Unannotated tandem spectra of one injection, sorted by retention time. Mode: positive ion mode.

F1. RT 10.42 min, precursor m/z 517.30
strong (>30%): 473.318 485.191 499.306
medium (5-30%): 399.319 429.343 441.389 443.271 455.373 457.329 471.328 481.123 487.302 489.303 500.492

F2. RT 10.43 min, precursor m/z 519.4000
strong (>30%): 475.310 487.263 501.439
medium (5-30%): 391.434 431.374 443.314 445.229 457.361 459.223 473.363 483.310 488.337 500.731 502.379

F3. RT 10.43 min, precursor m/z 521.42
strong (>30%): 477.289 489.300 503.321
medium (5-30%): 393.240 417.325 433.385 445.360 447.175 459.423 461.231 462.235 485.302 490.334 504.459

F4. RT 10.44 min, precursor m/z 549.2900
strong (>30%): 505.320 517.290 531.359
medium (5-30%): 421.216 445.323 461.309 473.350 475.320 487.380 489.327 499.295 513.469 516.357 530.468

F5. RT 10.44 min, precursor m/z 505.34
strong (>30%): 445.193 461.274 473.322 487.274
medium (5-30%): 403.374 417.257 429.234 431.335 443.253 469.347 472.694 474.315 475.363 477.176

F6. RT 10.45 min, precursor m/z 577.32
strong (>30%): 517.381 533.304 545.359 559.351
medium (5-30%): 489.366 501.431 503.398 515.447 531.304 541.392 546.387 549.315 558.695 560.321

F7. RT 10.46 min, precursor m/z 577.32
strong (>30%): 517.203 533.384 545.283 559.298
medium (5-30%): 433.411 461.282 501.298 503.310 513.418 515.485 527.183 531.375 541.399 560.344

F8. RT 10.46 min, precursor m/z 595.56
strong (>30%): 535.327 551.339 563.321 577.332
medium (5-30%): 467.325 491.381 507.345 519.342 521.307 533.333 545.403 559.425 564.389 578.422

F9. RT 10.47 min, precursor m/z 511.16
strong (>30%): 437.300 451.357 478.291 479.260 492.338 493.326
medium (5-30%): 407.316 423.319 436.313 449.266 450.359 466.380 467.249 475.340

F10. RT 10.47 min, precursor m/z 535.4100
strong (>30%): 475.218 491.369 503.377 517.328
medium (5-30%): 431.318 447.375 459.276 461.378 473.414 489.303 499.439 502.725 504.304 507.276

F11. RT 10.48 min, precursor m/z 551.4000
strong (>30%): 491.256 519.323 533.310
medium (5-30%): 447.324 449.311 463.328 475.327 477.293 489.390 493.332 501.234 507.334 515.309 521.339

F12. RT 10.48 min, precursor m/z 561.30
strong (>30%): 517.178 529.349 543.353
medium (5-30%): 433.413 457.272 473.441 475.127 485.398 487.364 499.311 501.393 525.375 528.614 542.524

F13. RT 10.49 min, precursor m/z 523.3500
strong (>30%): 491.297 505.297
medium (5-30%): 395.216 434.427 435.293 447.187 449.342 461.212 462.715 463.381 479.332 487.444 490.329 504.429

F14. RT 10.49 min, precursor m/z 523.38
strong (>30%): 491.247 505.373
medium (5-30%): 395.273 434.352 435.338 447.322 449.313 461.291 463.287 479.292 487.499 492.295 504.609 506.304

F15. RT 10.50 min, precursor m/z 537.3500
strong (>30%): 493.330 505.316 519.423
medium (5-30%): 409.140 433.214 449.380 461.211 463.298 475.336 477.293 501.462 507.411 518.604 520.641

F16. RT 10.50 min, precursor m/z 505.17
strong (>30%): 461.407 473.390 487.411
medium (5-30%): 417.296 431.377 443.385 445.376 447.433 459.322 460.379 469.322 472.274 477.373 486.385

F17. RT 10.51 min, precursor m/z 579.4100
strong (>30%): 519.495 535.331 547.268 561.301
medium (5-30%): 491.274 503.303 505.313 517.398 520.419 529.308 533.406 548.322 549.451 562.347

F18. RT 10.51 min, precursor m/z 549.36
strong (>30%): 517.268 531.302
medium (5-30%): 421.285 445.243 461.430 473.389 475.316 487.335 489.366 503.447 505.343 513.444 518.292 519.393

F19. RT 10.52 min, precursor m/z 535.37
strong (>30%): 491.250 503.246 517.305
medium (5-30%): 407.251 431.351 459.330 461.310 473.319 475.317 485.346 499.432 504.357 505.350 516.594

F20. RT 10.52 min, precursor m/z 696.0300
strong (>30%): 651.409 663.330 664.325 677.377 678.428
medium (5-30%): 567.341 607.448 621.494 633.343 635.424 636.400 645.429 652.430 659.380

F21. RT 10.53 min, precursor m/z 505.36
strong (>30%): 445.321 461.403 473.243 487.305
medium (5-30%): 377.262 401.214 417.195 429.322 431.202 443.314 459.302 469.268 474.360 475.372

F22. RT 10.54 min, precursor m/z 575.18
strong (>30%): 515.339 531.407 542.323 543.259 556.423 557.325
medium (5-30%): 427.228 431.318 487.312 501.390 513.348 530.355 539.443 547.369

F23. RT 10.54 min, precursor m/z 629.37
strong (>30%): 585.414 597.394 611.310
medium (5-30%): 539.300 541.375 553.383 555.360 567.388 569.477 579.383 593.461 598.424 601.271 612.359

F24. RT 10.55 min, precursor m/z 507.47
strong (>30%): 463.298 475.253 489.302
medium (5-30%): 379.166 419.386 431.386 433.416 443.306 445.349 447.233 471.351 476.310 477.466 490.284

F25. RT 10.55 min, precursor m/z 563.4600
strong (>30%): 531.299 545.312
medium (5-30%): 447.221 475.477 487.295 489.332 501.349 503.272 505.337 519.387 527.447 532.337 533.509 546.415

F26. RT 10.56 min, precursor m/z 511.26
strong (>30%): 437.330 451.320 478.493 479.278 493.298
medium (5-30%): 421.317 435.296 449.350 450.421 461.292 465.292 467.321 475.371 492.369

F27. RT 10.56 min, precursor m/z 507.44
strong (>30%): 447.229 463.309 475.237 489.258
medium (5-30%): 379.299 419.316 431.370 433.303 445.402 471.317 476.239 477.302 479.203 490.322

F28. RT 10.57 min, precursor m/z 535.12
strong (>30%): 491.379 502.320 503.291 516.324 517.322
medium (5-30%): 407.300 447.343 459.331 461.422 473.327 474.260 475.296 490.297 499.349

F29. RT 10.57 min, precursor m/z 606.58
strong (>30%): 547.372 574.371 575.398 588.382 589.393
medium (5-30%): 478.368 532.383 533.411 544.372 545.361 546.270 562.428 563.410 576.431

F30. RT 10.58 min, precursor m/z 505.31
strong (>30%): 461.408 473.202 487.211
medium (5-30%): 401.308 417.431 429.290 431.343 443.350 445.345 446.451 469.280 474.224 475.393 488.375

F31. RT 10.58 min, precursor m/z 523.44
strong (>30%): 491.301 505.294
medium (5-30%): 395.311 434.432 435.366 447.222 449.262 461.282 463.288 479.229 487.466 492.246 504.565 506.282

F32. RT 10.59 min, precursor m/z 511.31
strong (>30%): 437.384 451.300 467.313 479.353 493.367
medium (5-30%): 383.307 393.321 407.468 423.365 435.297 449.296 461.057 478.545 492.716

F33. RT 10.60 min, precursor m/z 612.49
strong (>30%): 568.248 569.337 580.360 581.355 594.291
medium (5-30%): 438.510 444.024 539.381 550.437 551.623 552.365 553.311 576.232 595.328

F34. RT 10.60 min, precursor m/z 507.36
strong (>30%): 463.313 475.217 489.286
medium (5-30%): 379.278 403.336 419.314 431.286 433.255 445.290 447.304 448.307 471.331 476.283 490.309

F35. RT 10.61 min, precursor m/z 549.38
strong (>30%): 489.275 505.271 517.302 531.258
medium (5-30%): 421.402 445.290 461.269 473.314 475.328 487.413 503.346 513.422 519.382 521.324

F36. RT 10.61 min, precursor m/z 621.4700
strong (>30%): 561.367 577.338 589.315 603.371
medium (5-30%): 493.474 517.344 533.428 545.340 547.326 559.284 585.432 590.368 591.464 604.359

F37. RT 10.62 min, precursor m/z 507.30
strong (>30%): 475.319 489.291
medium (5-30%): 379.428 419.346 431.218 433.334 445.379 447.297 457.355 463.390 471.323 474.652 476.332 490.277

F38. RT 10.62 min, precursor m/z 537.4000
strong (>30%): 493.349 505.305 519.260
medium (5-30%): 409.317 433.342 449.447 461.382 463.289 475.341 477.279 501.365 506.362
weak (<5%): 435.289 507.417

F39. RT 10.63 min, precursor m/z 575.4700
strong (>30%): 515.342 531.415 543.340 557.366
medium (5-30%): 427.179 447.386 499.303 501.320 513.289 529.353 532.475 539.311 544.435 558.441

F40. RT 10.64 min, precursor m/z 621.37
strong (>30%): 589.378 603.248
medium (5-30%): 493.243 519.348 533.313 545.418 547.348 559.407 561.366 563.458 575.346 577.432 585.259 588.670

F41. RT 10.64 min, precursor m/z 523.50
strong (>30%): 463.337 491.254 505.295
medium (5-30%): 395.335 419.340 421.025 435.318 447.182 449.342 461.339 479.218 487.334 492.316 506.431

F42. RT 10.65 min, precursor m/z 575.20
strong (>30%): 531.352 542.330 543.316 556.387 557.329
medium (5-30%): 427.187 431.175 447.331 499.319 501.301 513.421 514.329 515.318 530.553

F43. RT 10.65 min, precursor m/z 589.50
strong (>30%): 529.448 545.358 557.330 571.434
medium (5-30%): 363.293 476.577 501.508 513.358 515.363 527.249 553.275 558.376 561.313 572.339

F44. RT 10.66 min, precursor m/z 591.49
strong (>30%): 547.355 559.318 573.390
medium (5-30%): 463.272 487.368 503.335 515.377 517.556 529.305 531.336 532.226 555.360 560.343 574.372

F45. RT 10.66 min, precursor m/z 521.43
strong (>30%): 477.381 489.253 503.282
medium (5-30%): 417.386 433.284 445.300 447.221 459.296 461.310 462.313 485.282 490.331 493.401 504.358

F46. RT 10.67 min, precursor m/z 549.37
strong (>30%): 505.272 517.323 531.368
medium (5-30%): 403.306 421.489 461.303 473.297 475.374 487.452 489.345 513.296 518.404 530.634 532.276

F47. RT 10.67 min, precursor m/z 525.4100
strong (>30%): 465.281 493.285 507.368
medium (5-30%): 393.269 421.292 437.311 451.253 463.333 475.455 481.453 489.306 494.366 495.430 508.441

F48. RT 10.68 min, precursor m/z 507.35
strong (>30%): 463.445 475.267 489.312
medium (5-30%): 379.409 403.279 419.292 431.345 433.293 443.372 445.297 447.375 471.268 476.288 477.350

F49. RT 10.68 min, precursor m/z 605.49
strong (>30%): 561.375 573.351 587.354
medium (5-30%): 477.350 529.463 531.267 543.376 545.276 547.447 569.190 574.328 575.556 577.399 588.309

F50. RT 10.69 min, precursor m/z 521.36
strong (>30%): 477.278 489.304 503.356
medium (5-30%): 417.178 419.252 433.378 445.281 447.379 459.346 461.361 485.380 488.447 493.282 502.423

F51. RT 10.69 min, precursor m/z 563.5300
strong (>30%): 519.355 531.332 545.325
medium (5-30%): 435.351 461.340 475.339 487.383 489.316 501.383 503.266 504.319 527.407 532.374 546.351

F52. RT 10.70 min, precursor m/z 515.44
strong (>30%): 471.331 483.282 497.261
medium (5-30%): 387.314 427.285 441.380 453.506 455.161 456.305 472.462 479.336 484.420 487.395 498.407

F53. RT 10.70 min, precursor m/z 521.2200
strong (>30%): 477.372 488.298 489.262 503.320
medium (5-30%): 393.353 433.355 445.377 447.280 459.297 460.362 461.266 476.323 485.407 502.361

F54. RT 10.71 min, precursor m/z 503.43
strong (>30%): 459.299 471.274 485.270
medium (5-30%): 375.274 401.359 415.375 427.233 429.214 441.333 443.351 467.356 472.353 473.337 475.342

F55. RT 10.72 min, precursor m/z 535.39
strong (>30%): 491.383 503.308 517.298
medium (5-30%): 407.351 447.356 459.335 461.302 473.335 475.287 499.369 502.332 504.316 516.342 518.361

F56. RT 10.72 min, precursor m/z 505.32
strong (>30%): 461.359 473.307 487.267
medium (5-30%): 377.258 403.191 417.400 429.372 431.419 443.370 445.253 447.289 469.374 474.360 475.401

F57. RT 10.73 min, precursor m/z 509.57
strong (>30%): 449.293 465.350 477.249 491.275
medium (5-30%): 381.321 405.370 421.319 433.293 435.385 447.262 463.263 473.334 478.331 492.339

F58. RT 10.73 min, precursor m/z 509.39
strong (>30%): 465.341 477.247 491.277
medium (5-30%): 381.261 405.059 421.387 433.317 435.399 447.370 449.293 450.366 473.340 478.402 492.427

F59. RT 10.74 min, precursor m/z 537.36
strong (>30%): 493.301 505.310 519.380
medium (5-30%): 409.331 449.388 461.362 463.322 473.450 475.244 477.310 501.228 504.509 506.387 518.689

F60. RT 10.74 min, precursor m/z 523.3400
strong (>30%): 463.385 491.211 505.376
medium (5-30%): 434.431 435.346 447.232 449.418 461.403 473.323 477.408 479.345 487.298 493.266 504.497

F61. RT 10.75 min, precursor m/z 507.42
strong (>30%): 447.270 463.333 475.270 489.307
medium (5-30%): 379.148 403.146 419.220 431.300 433.287 445.330 449.254 461.336 471.284 476.294

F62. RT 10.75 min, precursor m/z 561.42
strong (>30%): 517.313 529.294 543.328
medium (5-30%): 433.381 473.310 485.282 487.309 499.398 501.317 502.297 525.413 530.289 531.426 544.406

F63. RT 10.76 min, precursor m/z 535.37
strong (>30%): 491.386 503.308 517.324
medium (5-30%): 407.375 447.301 459.219 461.296 473.354 475.257 485.120 499.156 502.555 504.288 516.710

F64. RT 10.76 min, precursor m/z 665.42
strong (>30%): 621.412 632.448 633.410 647.426
medium (5-30%): 537.401 577.395 590.637 591.406 603.350 605.379 620.422 629.426 634.346 646.588

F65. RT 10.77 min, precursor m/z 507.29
strong (>30%): 447.220 463.325 475.239 489.320
medium (5-30%): 403.238 419.246 431.222 433.388 445.398 462.521 474.413 476.302 477.411 488.420

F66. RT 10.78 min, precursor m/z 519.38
strong (>30%): 459.285 475.326 487.298 501.315
medium (5-30%): 417.295 431.240 433.311 443.362 445.265 457.299 483.477 489.455 491.353 502.416

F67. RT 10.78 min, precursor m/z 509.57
strong (>30%): 477.257 491.299
medium (5-30%): 405.398 407.383 421.385 433.249 435.275 447.298 449.336 465.297 473.282 478.282 479.348 492.365

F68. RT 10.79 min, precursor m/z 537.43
strong (>30%): 477.343 493.426 505.302 519.361
medium (5-30%): 433.371 435.354 449.309 461.390 463.251 475.339 487.320 507.413 518.741 520.386

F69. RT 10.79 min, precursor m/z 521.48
strong (>30%): 477.305 489.279 503.288
medium (5-30%): 393.237 417.259 433.195 445.313 447.329 459.292 461.313 478.379 485.244 490.278 504.372

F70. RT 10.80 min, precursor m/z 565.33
strong (>30%): 521.264 533.212 547.389
medium (5-30%): 437.317 461.406 477.291 489.332 491.332 503.386 505.277 529.369 535.337 546.478 548.339

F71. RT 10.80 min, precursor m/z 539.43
strong (>30%): 479.292 507.266 521.276
medium (5-30%): 395.338 435.217 451.324 463.372 465.239 477.268 489.345 495.288 503.327 508.289 509.439

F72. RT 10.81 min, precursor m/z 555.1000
strong (>30%): 495.277 522.290 523.327 536.394 537.447
medium (5-30%): 427.401 480.410 481.354 492.440 494.283 510.354 511.446 518.415 519.384

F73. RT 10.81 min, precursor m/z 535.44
strong (>30%): 475.263 491.295 503.260 517.281
medium (5-30%): 407.328 447.370 459.328 461.310 473.310 489.400 499.329 504.351 507.389 518.458

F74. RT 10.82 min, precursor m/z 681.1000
strong (>30%): 648.361 649.416 662.427 663.421
medium (5-30%): 605.418 607.454 619.382 620.395 621.364 631.354 636.486 637.466 644.473 645.416

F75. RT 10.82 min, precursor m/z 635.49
strong (>30%): 591.316 603.375 617.311
medium (5-30%): 507.461 547.350 559.418 561.340 573.390 575.383 599.436 602.599 604.358 605.488 618.394

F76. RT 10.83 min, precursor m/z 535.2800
strong (>30%): 475.290 491.438 503.392 517.322
medium (5-30%): 389.345 431.397 447.370 459.350 461.339 473.334 490.596 499.364 502.338 516.465

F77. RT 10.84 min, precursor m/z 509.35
strong (>30%): 477.245 491.257
medium (5-30%): 381.245 405.412 421.246 433.309 435.356 447.376 448.826 449.451 459.307 465.350 473.429 479.344

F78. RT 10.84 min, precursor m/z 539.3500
strong (>30%): 479.218 495.435 507.424 521.216
medium (5-30%): 435.285 449.392 451.267 463.359 465.377 477.392 493.383 503.235 506.753 509.466

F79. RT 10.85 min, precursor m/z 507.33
strong (>30%): 447.241 463.264 475.381 489.258
medium (5-30%): 379.288 403.356 419.248 431.265 433.287 445.286 461.315 471.384 474.744 477.380

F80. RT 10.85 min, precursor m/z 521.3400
strong (>30%): 477.287 489.307 503.338
medium (5-30%): 393.351 433.330 445.340 447.354 459.382 461.201 475.378 488.499 490.364 491.350 502.532

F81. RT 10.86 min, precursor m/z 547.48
strong (>30%): 503.337 515.294 529.362
medium (5-30%): 419.268 459.352 471.357 473.321 485.367 487.000 488.375 511.302 516.298 519.397 530.321

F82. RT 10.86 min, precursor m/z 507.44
strong (>30%): 463.329 475.268 489.252
medium (5-30%): 379.294 419.186 431.332 433.306 445.315 447.343 448.277 471.371 476.342 477.364 490.338

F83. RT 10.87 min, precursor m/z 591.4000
strong (>30%): 547.413 559.371 573.357
medium (5-30%): 463.346 503.391 515.343 517.411 529.378 531.418 555.260 560.357 574.457
weak (<5%): 527.296 563.479

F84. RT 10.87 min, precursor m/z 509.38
strong (>30%): 449.308 477.233 491.292
medium (5-30%): 381.214 405.299 421.300 433.341 435.289 447.371 465.334 473.326 479.313 481.102 492.266

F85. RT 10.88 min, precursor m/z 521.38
strong (>30%): 461.363 477.235 489.338 503.260
medium (5-30%): 393.358 417.359 433.325 445.363 447.265 459.353 471.234 485.289 488.730 490.402

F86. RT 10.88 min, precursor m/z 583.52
strong (>30%): 523.337 551.305 565.369
medium (5-30%): 451.180 470.536 479.373 495.257 509.281 521.363 539.362 547.429 552.338 555.455 566.315

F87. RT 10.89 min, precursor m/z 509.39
strong (>30%): 477.197 491.246
medium (5-30%): 405.159 421.297 433.223 435.266 447.270 449.261 450.299 463.225 465.313 473.262 478.243 492.335

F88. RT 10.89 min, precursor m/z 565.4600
strong (>30%): 533.284 547.336
medium (5-30%): 437.335 461.307 463.336 477.130 489.243 491.359 503.276 505.336 521.326 529.317 534.402 548.433

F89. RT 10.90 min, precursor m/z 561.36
strong (>30%): 501.323 517.264 529.338 543.308
medium (5-30%): 433.273 473.295 485.348 487.269 499.235 515.310 525.363 530.477 533.359 544.367

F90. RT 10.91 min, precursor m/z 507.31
strong (>30%): 447.204 463.248 475.245 489.264
medium (5-30%): 361.272 379.245 401.223 405.176 419.431 431.294 433.234 445.319 471.296 490.353

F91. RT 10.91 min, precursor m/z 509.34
strong (>30%): 435.230 449.247 477.212 491.266
medium (5-30%): 377.365 379.192 381.273 405.303 421.275 433.392 447.443 464.870 465.485 473.186

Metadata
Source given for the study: uncultured eukaryote
Acquired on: LTQ XL
Preparation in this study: Seawater dissolved organic matter extracted on PPL resin, eluted with methanol; LTQ XL mass spectrometry.
Sample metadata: setting: pier seawater; material: marine dissolved organic matter from seawater; method: LTQ XL; extract: PPL resin solid-phase extraction, methanol eluate
Data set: SIO Pierwater Marine DOM extract by PPL Resin
MassIVE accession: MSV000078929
